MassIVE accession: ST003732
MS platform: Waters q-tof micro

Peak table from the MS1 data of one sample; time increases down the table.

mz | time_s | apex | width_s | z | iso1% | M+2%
913.748 | 500 | 2.2e3 | 4 | - | - | -
791.747 | 500 | 1.6e3 | 3 | 1 | 60 | -
931.765 | 500 | 1.4e3 | 2 | - | - | -
911.747 | 501 | 7.1e3 | 3 | - | - | -
849.800 | 501 | 2.0e3 | 3 | - | - | -
301.142 | 501 | 1.4e3 | 3 | - | - | -
829.712 | 501 | 4.5e3 | 3 | - | - | -
836.797 | 501 | 2.4e3 | 4 | - | - | -
722.511 | 501 | 1.7e3 | 4 | - | - | -
908.765 | 501 | 1.6e3 | 2 | - | - | -
537.523 | 501 | 2.8e3 | 4 | 1 | 33 | -
1067.921 | 501 | 1.4e3 | 2 | 1 | 43 | -
897.750 | 501 | 2.8e3 | 2 | - | - | -
509.493 | 501 | 2.1e3 | 2 | 1 | 38 | -
782.758 | 501 | 1.9e3 | 2 | - | - | -
912.750 | 502 | 3.9e3 | 3 | - | - | -
787.713 | 502 | 3.0e3 | 2 | 1 | 51 | 18
893.828 | 502 | 2.3e3 | 3 | - | - | -
1041.897 | 502 | 1.8e3 | 3 | - | - | -
810.778 | 502 | 1.6e3 | 3 | - | - | -
803.688 | 502 | 1.6e3 | 2 | 1 | 40 | -
869.758 | 502 | 9.1e3 | 4 | 1 | 62 | -
885.732 | 502 | 8.0e3 | 3 | 1 | 54 | -
906.830 | 502 | 2.6e3 | 5 | - | - | -
871.738 | 502 | 2.5e3 | 2 | - | - | -
985.817 | 502 | 2.3e3 | 1 | - | - | -
884.816 | 502 | 1.7e3 | 1 | 1 | 36 | -
938.760 | 502 | 1.3e3 | 4 | - | - | -
866.807 | 502 | 4.8e3 | 5 | - | - | -
1040.898 | 502 | 3.0e3 | 3 | - | - | -
951.765 | 502 | 1.4e3 | 5 | - | - | -
856.729 | 502 | 2.6e3 | 2 | - | - | -
887.726 | 502 | 1.4e3 | 3 | - | - | -
840.766 | 503 | 2.8e3 | 2 | - | - | -
915.771 | 503 | 1.3e3 | 3 | - | - | -
838.788 | 503 | 1.0e4 | 3 | - | - | -
859.715 | 503 | 3.8e3 | 3 | 1 | 66 | 25
370.352 | 503 | 1.6e3 | 2 | - | - | -
1001.795 | 503 | 1.6e3 | 4 | - | - | -
855.739 | 503 | 2.8e3 | 2 | - | - | -
937.833 | 503 | 1.8e3 | 1 | - | - | -
708.512 | 503 | 1.6e3 | 4 | - | - | -
839.790 | 503 | 5.7e3 | 3 | 1 | 38 | -
843.740 | 503 | 4.4e3 | 6 | 1 | 63 | -
943.854 | 503 | 2.4e3 | 4 | - | - | -
908.776 | 503 | 1.9e3 | 4 | 1 | 66 | -
924.759 | 503 | 1.4e3 | 1 | - | - | -
960.798 | 504 | 2.1e3 | 2 | - | - | -
896.793 | 504 | 1.4e3 | 2 | - | - | -
301.140 | 504 | 1.4e3 | 6 | - | - | -
915.781 | 504 | 2.2e3 | 3 | - | - | -
931.758 | 504 | 1.9e3 | 2 | - | - | -
883.748 | 504 | 1.5e3 | 3 | 1 | 44 | -
938.847 | 504 | 1.4e3 | 2 | - | - | -
326.378 | 504 | 1.5e3 | 19 | - | - | -
917.809 | 505 | 4.1e3 | 3 | - | - | -
910.818 | 505 | 3.5e3 | 2 | - | - | -
876.806 | 505 | 2.2e3 | 2 | - | - | -
867.782 | 505 | 2.1e3 | 3 | 1 | 53 | -
934.778 | 505 | 2.9e3 | 3 | - | - | -
862.822 | 505 | 2.6e3 | 4 | 1 | 59 | -
195.122 | 505 | 1.4e3 | 8 | - | - | -
950.777 | 505 | 1.7e3 | 2 | - | - | -
912.834 | 505 | 3.9e3 | 6 | 1 | 75 | -
841.759 | 505 | 2.1e3 | 3 | - | - | -
836.803 | 506 | 2.9e3 | 3 | 1 | 56 | -
918.799 | 506 | 2.7e3 | 2 | - | - | -
978.810 | 506 | 1.4e3 | 1 | - | - | -
886.813 | 506 | 2.5e3 | 1 | - | - | -
708.504 | 506 | 1.5e3 | 2 | - | - | -
951.777 | 506 | 1.1e4 | 4 | 1 | 60 | 27
971.876 | 506 | 5.7e3 | 4 | 1 | 67 | -
961.822 | 506 | 3.3e3 | 5 | - | - | -
857.744 | 506 | 1.9e3 | 5 | - | - | -
886.824 | 506 | 4.5e3 | 3 | 1 | 56 | 21
722.510 | 506 | 2.1e3 | 7 | - | - | -
907.754 | 506 | 1.9e3 | 1 | - | - | -
957.867 | 507 | 5.9e3 | 7 | 1 | 67 | -
977.790 | 507 | 3.1e3 | 7 | - | - | -
892.779 | 507 | 1.6e3 | 3 | 1 | 63 | -
938.831 | 507 | 1.6e3 | 3 | - | - | -
891.769 | 507 | 1.4e3 | 2 | - | - | -
186.222 | 507 | 1.5e3 | 15 | - | - | -
956.865 | 508 | 8.5e3 | 6 | - | - | -
982.880 | 508 | 4.2e3 | 5 | 1 | 74 | 40
928.766 | 508 | 2.8e3 | 2 | - | - | -
960.895 | 508 | 1.6e3 | 3 | - | - | -
978.787 | 508 | 1.7e3 | 1 | - | - | -
922.858 | 508 | 1.6e3 | 2 | - | - | -
934.875 | 509 | 3.6e3 | 4 | - | - | -
411.399 | 509 | 1.4e3 | 3 | - | - | -
1009.904 | 509 | 1.4e3 | 5 | 1 | 55 | -
605.552 | 509 | 1.3e3 | 3 | - | - | -
902.758 | 509 | 3.8e3 | 4 | 1 | 25 | -
912.842 | 509 | 3.3e3 | 1 | - | - | -
860.809 | 509 | 1.6e3 | 2 | - | - | -
579.539 | 509 | 1.9e3 | 3 | - | - | -
908.862 | 509 | 3.6e3 | 2 | - | - | -
961.818 | 509 | 3.0e3 | 3 | - | - | -
1008.894 | 509 | 1.5e3 | 5 | - | - | -
551.505 | 509 | 1.5e3 | 2 | 1 | 49 | -
860.780 | 510 | 1.4e3 | 3 | - | - | -
860.798 | 510 | 1.8e3 | 3 | - | - | -
579.532 | 510 | 2.1e3 | 2 | - | - | -
977.780 | 510 | 1.7e3 | 2 | - | - | -
301.142 | 511 | 1.4e3 | 6 | - | - | -
978.801 | 511 | 1.9e3 | 4 | - | - | -
971.879 | 511 | 1.7e3 | 4 | - | - | -
288.923 | 512 | 1.6e3 | 12 | - | - | -
982.873 | 512 | 2.0e3 | 1 | - | - | -
1003.806 | 512 | 1.5e3 | 4 | - | - | -
885.750 | 512 | 1.3e3 | 3 | - | - | -
903.859 | 512 | 2.9e3 | 3 | - | - | -
920.855 | 512 | 2.6e3 | 5 | - | - | -
936.804 | 512 | 1.8e3 | 3 | - | - | -
944.866 | 513 | 2.1e3 | 3 | - | - | -
897.782 | 513 | 2.2e3 | 2 | - | - | -
862.826 | 513 | 8.4e3 | 4 | - | - | -
903.848 | 513 | 3.5e3 | 3 | - | - | -
890.847 | 513 | 2.1e3 | 2 | 1 | 34 | -
589.556 | 513 | 1.7e3 | 3 | 1 | 49 | -
867.782 | 513 | 8.0e3 | 3 | 1 | 66 | 23
924.807 | 513 | 1.6e3 | 4 | - | - | -
918.850 | 514 | 5.5e3 | 4 | - | - | -
939.783 | 514 | 2.5e3 | 3 | 1 | 48 | 36
889.835 | 514 | 1.5e3 | 3 | - | - | -
863.827 | 514 | 6.5e3 | 4 | 1 | 73 | -
909.781 | 514 | 2.4e3 | 3 | - | - | -
838.802 | 514 | 1.8e3 | 2 | - | - | -
888.842 | 514 | 1.8e3 | 4 | - | - | -
889.845 | 514 | 1.7e3 | 3 | - | - | -
722.516 | 514 | 1.6e3 | 6 | - | - | -
563.542 | 514 | 1.0e4 | 3 | 1 | 52 | -
858.745 | 514 | 7.3e3 | 3 | - | - | -
923.811 | 514 | 2.5e3 | 2 | - | - | -
956.861 | 515 | 3.0e3 | 2 | - | - | -
944.852 | 515 | 1.7e3 | 2 | - | - | -
877.835 | 515 | 7.0e3 | 3 | - | - | -
819.782 | 515 | 4.2e3 | 3 | 1 | 53 | 21
859.747 | 515 | 2.9e3 | 3 | - | - | -
894.840 | 515 | 2.2e3 | 4 | - | - | -
708.508 | 515 | 1.4e3 | 7 | - | - | -
1008.899 | 515 | 1.4e3 | 4 | 1 | 85 | -
892.837 | 515 | 8.1e3 | 3 | - | - | -
838.817 | 515 | 5.4e3 | 3 | 1 | 25 | 9
793.767 | 515 | 4.1e3 | 2 | - | - | -
897.791 | 515 | 4.0e3 | 3 | 1 | 64 | 33
913.764 | 515 | 2.6e3 | 4 | 1 | 72 | -
551.503 | 515 | 1.6e3 | 2 | 1 | 50 | -
923.822 | 516 | 1.6e3 | 1 | - | - | -
851.819 | 516 | 4.9e3 | 2 | - | - | -
831.724 | 516 | 9.4e3 | 2 | 1 | 65 | 21
794.767 | 516 | 2.4e3 | 2 | - | - | -
914.848 | 516 | 1.3e3 | 1 | - | - | -
918.857 | 516 | 2.1e3 | 1 | - | - | -
959.872 | 516 | 1.5e3 | 2 | - | - | -
866.822 | 517 | 4.7e3 | 3 | - | - | -
887.749 | 517 | 1.9e3 | 1 | 1 | 43 | -
935.787 | 517 | 1.4e3 | 7 | - | - | -
871.776 | 517 | 2.5e3 | 3 | 1 | 63 | -
914.860 | 517 | 1.8e3 | 3 | - | - | -
958.881 | 519 | 9.7e3 | 4 | 1 | 72 | -
979.811 | 519 | 5.7e3 | 5 | 1 | 72 | -
963.835 | 519 | 4.9e3 | 4 | 1 | 65 | 30
893.800 | 519 | 1.9e3 | 2 | - | - | -
989.848 | 519 | 1.7e3 | 7 | - | - | -
1006.829 | 519 | 1.5e3 | 4 | - | - | -
999.911 | 519 | 2.1e3 | 3 | - | - | -
984.897 | 519 | 4.0e3 | 6 | 1 | 73 | -
974.895 | 519 | 2.8e3 | 4 | - | - | -
1005.827 | 519 | 2.3e3 | 4 | - | - | -
981.811 | 519 | 1.6e3 | 4 | - | - | -
953.796 | 520 | 9.9e3 | 3 | - | - | -
960.888 | 520 | 3.5e3 | 5 | 1 | 42 | 18
914.852 | 520 | 1.9e3 | 2 | 1 | 87 | -
1005.818 | 520 | 1.9e3 | 4 | - | - | -
937.821 | 520 | 1.0e4 | 3 | 1 | 72 | 21
369.354 | 520 | 1.6e3 | 6 | 1 | 39 | -
973.893 | 520 | 3.3e3 | 3 | - | - | -
954.799 | 520 | 6.8e3 | 3 | 1 | 41 | 17
961.888 | 520 | 1.4e3 | 4 | - | - | -
301.141 | 521 | 1.6e3 | 5 | - | - | -
1010.909 | 521 | 1.6e3 | 4 | - | - | -
935.880 | 522 | 2.3e3 | 4 | - | - | -
947.878 | 522 | 5.8e3 | 3 | 1 | 56 | -
921.859 | 523 | 5.4e3 | 3 | 1 | 69 | 32
288.921 | 523 | 1.4e3 | 5 | - | - | -
921.868 | 523 | 5.4e3 | 2 | 1 | 70 | 33
369.358 | 523 | 1.3e3 | 2 | - | - | -
301.141 | 524 | 1.5e3 | 2 | - | - | -
972.892 | 524 | 1.3e3 | 3 | - | - | -
911.788 | 526 | 2.5e3 | 2 | 1 | 63 | -
895.810 | 526 | 1.8e3 | 3 | 1 | 40 | -
946.878 | 526 | 1.7e3 | 5 | - | - | -
890.839 | 526 | 1.5e3 | 3 | - | - | -
912.798 | 526 | 1.6e3 | 1 | - | - | -
920.872 | 527 | 2.2e3 | 2 | - | - | -
905.862 | 527 | 3.1e3 | 3 | - | - | -
895.828 | 527 | 2.2e3 | 2 | - | - | -
847.805 | 527 | 1.5e3 | 4 | - | - | -
890.858 | 527 | 1.5e3 | 6 | - | - | -
869.798 | 528 | 9.4e3 | 3 | 1 | 71 | 19
864.841 | 528 | 8.1e3 | 3 | 1 | 57 | -
885.773 | 528 | 8.1e3 | 3 | 1 | 57 | 35
591.573 | 528 | 2.6e3 | 3 | 1 | 37 | -
921.869 | 528 | 1.6e3 | 3 | - | - | -
891.851 | 528 | 1.6e3 | 2 | - | - | -
370.357 | 528 | 1.5e3 | 4 | - | - | -
369.352 | 529 | 4.6e3 | 5 | - | - | -
866.848 | 529 | 2.7e3 | 4 | 1 | 40 | -
537.519 | 529 | 1.3e3 | 2 | - | - | -
859.753 | 529 | 9.6e3 | 2 | 1 | 53 | 21
565.556 | 529 | 8.6e3 | 3 | 1 | 37 | 9
879.852 | 529 | 3.5e3 | 2 | 1 | 65 | -
821.797 | 529 | 2.8e3 | 2 | 1 | 63 | -
839.828 | 529 | 5.6e3 | 3 | 1 | 32 | -
894.853 | 529 | 2.1e3 | 5 | - | - | -
722.506 | 530 | 1.9e3 | 2 | - | - | -
986.912 | 531 | 8.5e3 | 3 | - | - | -
1013.936 | 531 | 1.8e3 | 2 | 1 | 74 | -
991.871 | 531 | 5.1e3 | 3 | 1 | 62 | 29
1007.840 | 531 | 4.4e3 | 4 | 1 | 72 | 30
1027.940 | 531 | 1.6e3 | 3 | - | - | -
722.513 | 531 | 2.0e3 | 9 | - | - | -
854.774 | 531 | 1.5e3 | 2 | 1 | 62 | -
981.826 | 531 | 7.6e3 | 4 | - | - | -
987.915 | 531 | 6.9e3 | 4 | 1 | 47 | 17
992.863 | 531 | 2.6e3 | 3 | 1 | 59 | -
1013.915 | 531 | 1.5e3 | 4 | - | - | -
1001.923 | 531 | 3.4e3 | 3 | - | - | -
195.123 | 531 | 1.7e3 | 19 | - | - | -
965.852 | 532 | 8.4e3 | 3 | 1 | 60 | 25
1033.859 | 532 | 1.7e3 | 3 | 1 | 63 | -
982.831 | 532 | 6.2e3 | 3 | 1 | 35 | 14
1095.930 | 532 | 1.5e3 | 2 | - | - | -
1116.992 | 532 | 1.5e3 | 3 | 1 | 65 | 46
326.379 | 533 | 1.8e3 | 8 | - | - | -
1090.975 | 533 | 1.8e3 | 5 | 1 | 97 | -
1038.952 | 533 | 1.6e3 | 3 | - | - | -
1064.959 | 533 | 1.4e3 | 6 | 1 | 88 | -
939.837 | 533 | 5.5e3 | 4 | 1 | 78 | 27
955.810 | 533 | 6.5e3 | 3 | 1 | 57 | 32
975.910 | 533 | 2.0e3 | 6 | 1 | 74 | 24
941.844 | 534 | 1.5e3 | 2 | - | - | -
186.222 | 534 | 1.7e3 | 24 | - | - | -
913.813 | 535 | 3.9e3 | 3 | 1 | 88 | -
936.907 | 535 | 1.9e3 | 1 | - | - | -
908.865 | 535 | 8.7e3 | 2 | 1 | 67 | 24
949.894 | 535 | 1.9e3 | 3 | - | - | -
929.797 | 536 | 4.9e3 | 2 | 1 | 64 | 23
722.501 | 536 | 1.5e3 | 2 | - | - | -
965.845 | 536 | 1.5e3 | 2 | - | - | -
301.142 | 537 | 1.8e3 | 12 | - | - | -
974.904 | 537 | 1.7e3 | 4 | - | - | -
955.827 | 537 | 1.4e3 | 1 | - | - | -
195.122 | 538 | 1.4e3 | 8 | - | - | -
722.507 | 539 | 1.9e3 | 6 | - | - | -
239.149 | 539 | 1.3e3 | 16 | - | - | -
948.900 | 539 | 1.9e3 | 5 | - | - | -
288.922 | 539 | 1.4e3 | 13 | - | - | -
897.825 | 540 | 1.9e3 | 3 | 1 | 51 | -
892.869 | 540 | 1.8e3 | 3 | 1 | 74 | -
871.811 | 541 | 4.0e3 | 2 | 1 | 59 | -
593.592 | 541 | 2.1e3 | 2 | 1 | 35 | -
922.885 | 541 | 1.7e3 | 5 | 1 | 68 | -
907.875 | 541 | 1.5e3 | 2 | - | - | -
887.782 | 541 | 3.6e3 | 2 | 1 | 41 | 23
849.825 | 541 | 1.3e3 | 2 | 1 | 39 | -
866.856 | 541 | 4.0e3 | 3 | 1 | 64 | 18
1019.896 | 541 | 3.1e3 | 4 | 1 | 77 | 37
1035.872 | 542 | 2.7e3 | 4 | 1 | 66 | 32
593.584 | 542 | 1.8e3 | 2 | - | - | -
326.378 | 542 | 1.4e3 | 9 | - | - | -
1145.026 | 542 | 2.3e3 | 3 | 1 | 78 | 40
1014.946 | 542 | 7.1e3 | 3 | 1 | 80 | 35
1092.992 | 542 | 4.3e3 | 3 | 1 | 86 | 50
369.352 | 542 | 1.1e4 | 3 | 1 | 28 | -
1124.967 | 542 | 1.5e3 | 3 | - | - | -
1012.883 | 542 | 1.5e3 | 1 | - | - | -
1055.978 | 542 | 1.4e3 | 2 | - | - | -
1119.008 | 542 | 3.9e3 | 3 | 1 | 103 | -
856.792 | 542 | 3.4e3 | 2 | 1 | 66 | 25
1040.960 | 542 | 2.7e3 | 3 | 1 | 62 | 37
1097.945 | 542 | 2.6e3 | 3 | 1 | 74 | 33
995.893 | 542 | 2.1e3 | 2 | - | - | -
1009.852 | 543 | 5.4e3 | 2 | 1 | 78 | -
877.725 | 543 | 1.7e3 | 2 | - | - | -
1020.915 | 543 | 1.6e3 | 2 | - | - | -
1066.974 | 543 | 3.3e3 | 3 | 1 | 60 | 31
1029.956 | 543 | 2.2e3 | 2 | 1 | 72 | 43
993.883 | 543 | 6.8e3 | 4 | 1 | 68 | -
1009.860 | 543 | 5.5e3 | 4 | 1 | 77 | 39
1123.960 | 543 | 1.9e3 | 3 | - | - | -
1139.938 | 543 | 1.9e3 | 4 | 1 | 79 | 39
1121.018 | 543 | 1.4e3 | 2 | - | - | -
883.805 | 543 | 2.7e3 | 3 | 1 | 40 | 17
1113.919 | 543 | 1.9e3 | 4 | - | - | -
882.807 | 543 | 4.2e3 | 3 | 1 | 73 | 22
990.933 | 543 | 3.8e3 | 4 | 1 | 37 | -
903.734 | 543 | 2.0e3 | 3 | 1 | 63 | 34
1067.970 | 543 | 2.0e3 | 2 | - | - | -
1029.938 | 544 | 1.5e3 | 1 | - | - | -
1119.994 | 544 | 1.5e3 | 1 | - | - | -
1003.939 | 544 | 2.3e3 | 4 | - | - | -
967.868 | 545 | 8.3e3 | 3 | 1 | 57 | 20
983.841 | 545 | 7.0e3 | 3 | 1 | 65 | 37
288.922 | 546 | 1.3e3 | 5 | - | - | -
301.142 | 546 | 1.9e3 | 38 | - | - | -
1010.875 | 546 | 1.4e3 | 1 | - | - | -
936.900 | 546 | 8.1e3 | 2 | 1 | 65 | 22
957.827 | 546 | 4.2e3 | 2 | 1 | 63 | 27
941.854 | 546 | 3.9e3 | 3 | 1 | 77 | 25
977.923 | 546 | 1.8e3 | 2 | 1 | 53 | -
1002.945 | 548 | 1.8e3 | 2 | - | - | -
181.035 | 549 | 1.5e3 | 14 | - | - | -
972.837 | 550 | 1.5e3 | 1 | - | - | -
976.930 | 551 | 2.3e3 | 3 | - | - | -
977.928 | 551 | 2.9e3 | 2 | 1 | 95 | -
1151.983 | 551 | 1.4e3 | 2 | - | - | -
1141.950 | 552 | 1.8e3 | 4 | - | - | -
1064.908 | 552 | 1.6e3 | 2 | 1 | 44 | -
1099.965 | 552 | 1.6e3 | 2 | 1 | 104 | -
326.379 | 552 | 1.6e3 | 9 | - | - | -
1037.882 | 552 | 1.6e3 | 1 | - | - | -
993.945 | 552 | 1.5e3 | 3 | 1 | 27 | -
1167.971 | 552 | 1.4e3 | 4 | - | - | -
1147.040 | 552 | 3.4e3 | 3 | - | - | -
1149.049 | 552 | 1.6e3 | 3 | - | - | -
1126.958 | 552 | 1.4e3 | 1 | - | - | -
894.887 | 552 | 1.3e3 | 2 | 1 | 78 | -
1048.927 | 552 | 1.3e3 | 5 | - | - | -
1069.995 | 552 | 3.4e3 | 4 | 1 | 51 | -
1173.052 | 552 | 1.4e3 | 5 | 1 | 103 | -
1042.976 | 552 | 6.4e3 | 4 | 1 | 78 | 33
1121.023 | 552 | 4.9e3 | 4 | 1 | 85 | -
1126.987 | 552 | 1.8e3 | 2 | 1 | 42 | -
1115.935 | 552 | 1.8e3 | 2 | 1 | 86 | -
1151.997 | 552 | 1.4e3 | 4 | - | - | -
1148.044 | 553 | 2.4e3 | 3 | - | - | -
1095.011 | 553 | 4.7e3 | 3 | 1 | 78 | -
1047.932 | 553 | 2.3e3 | 5 | - | - | -
1142.954 | 553 | 1.5e3 | 4 | 1 | 54 | -
1068.991 | 553 | 4.4e3 | 4 | - | - | -
1099.955 | 553 | 1.8e3 | 2 | - | - | -
1021.915 | 553 | 4.6e3 | 4 | 1 | 95 | 28
1073.942 | 553 | 1.9e3 | 5 | - | - | -
1037.891 | 554 | 3.7e3 | 4 | 1 | 79 | -
1063.905 | 554 | 1.9e3 | 4 | 1 | 66 | 30
1048.945 | 554 | 1.8e3 | 4 | - | - | -
1057.983 | 554 | 1.4e3 | 4 | 1 | 70 | -
1147.023 | 554 | 1.9e3 | 2 | - | - | -
1070.984 | 554 | 1.5e3 | 2 | - | - | -
1074.937 | 554 | 1.5e3 | 6 | - | - | -
858.807 | 554 | 2.2e3 | 3 | - | - | -
1047.922 | 554 | 1.6e3 | 2 | - | - | -
780.759 | 554 | 1.3e3 | 3 | - | - | -
1017.963 | 554 | 8.6e3 | 4 | 1 | 37 | -
905.753 | 554 | 4.6e3 | 2 | 1 | 72 | 30
889.775 | 554 | 3.8e3 | 2 | 1 | 66 | 26
859.812 | 555 | 1.5e3 | 1 | - | - | -
915.794 | 555 | 3.8e3 | 3 | - | - | -
430.914 | 555 | 1.4e3 | 14 | - | - | -
931.768 | 555 | 4.2e3 | 3 | 1 | 75 | 28
995.899 | 555 | 6.8e3 | 3 | 1 | 67 | 31
1031.970 | 555 | 2.1e3 | 5 | 1 | 62 | -
916.795 | 556 | 2.6e3 | 3 | 1 | 34 | -
1011.873 | 556 | 5.4e3 | 3 | 1 | 82 | 30
985.859 | 557 | 3.9e3 | 2 | 1 | 59 | 38
1057.997 | 557 | 1.7e3 | 1 | - | - | -
969.884 | 557 | 4.6e3 | 2 | 1 | 61 | 22
964.929 | 557 | 8.6e3 | 2 | 1 | 70 | 27
1005.957 | 557 | 1.5e3 | 5 | 1 | 70 | 25
970.873 | 557 | 1.4e3 | 4 | 1 | 75 | -
288.923 | 557 | 1.3e3 | 8 | - | - | -
970.912 | 557 | 1.8e3 | 3 | - | - | -
1030.979 | 558 | 1.5e3 | 2 | - | - | -
1071.023 | 560 | 3.0e3 | 1 | - | - | -
1117.942 | 561 | 1.7e3 | 2 | - | - | -
1149.053 | 561 | 2.0e3 | 7 | 1 | 95 | -
1117.951 | 561 | 2.3e3 | 4 | 1 | 81 | 36
1144.958 | 561 | 1.4e3 | 1 | 1 | 76 | -
1097.022 | 562 | 5.3e3 | 3 | 1 | 76 | -
978.943 | 562 | 1.5e3 | 3 | 1 | 66 | -
1071.008 | 562 | 1.0e4 | 4 | - | - | -
1091.937 | 562 | 4.0e3 | 3 | 1 | 83 | 37
1143.970 | 562 | 1.7e3 | 3 | 1 | 75 | 63
1127.994 | 562 | 1.5e3 | 4 | 1 | 91 | -
1075.961 | 562 | 4.0e3 | 4 | 1 | 94 | 39
1101.977 | 562 | 2.3e3 | 3 | 1 | 75 | -
978.932 | 562 | 1.5e3 | 3 | - | - | -
1143.957 | 562 | 1.5e3 | 2 | 1 | 82 | 70
1123.040 | 562 | 4.2e3 | 3 | 1 | 68 | 30
1051.941 | 562 | 1.5e3 | 1 | - | - | -
1072.011 | 562 | 7.2e3 | 4 | 1 | 49 | 16
288.921 | 562 | 1.3e3 | 14 | - | - | -
1086.016 | 563 | 1.8e3 | 3 | - | - | -
722.519 | 563 | 1.7e3 | 2 | - | - | -
1065.920 | 563 | 4.5e3 | 3 | 1 | 83 | 40
1049.948 | 563 | 5.3e3 | 3 | 1 | 74 | -
1024.929 | 563 | 1.7e3 | 1 | - | - | -
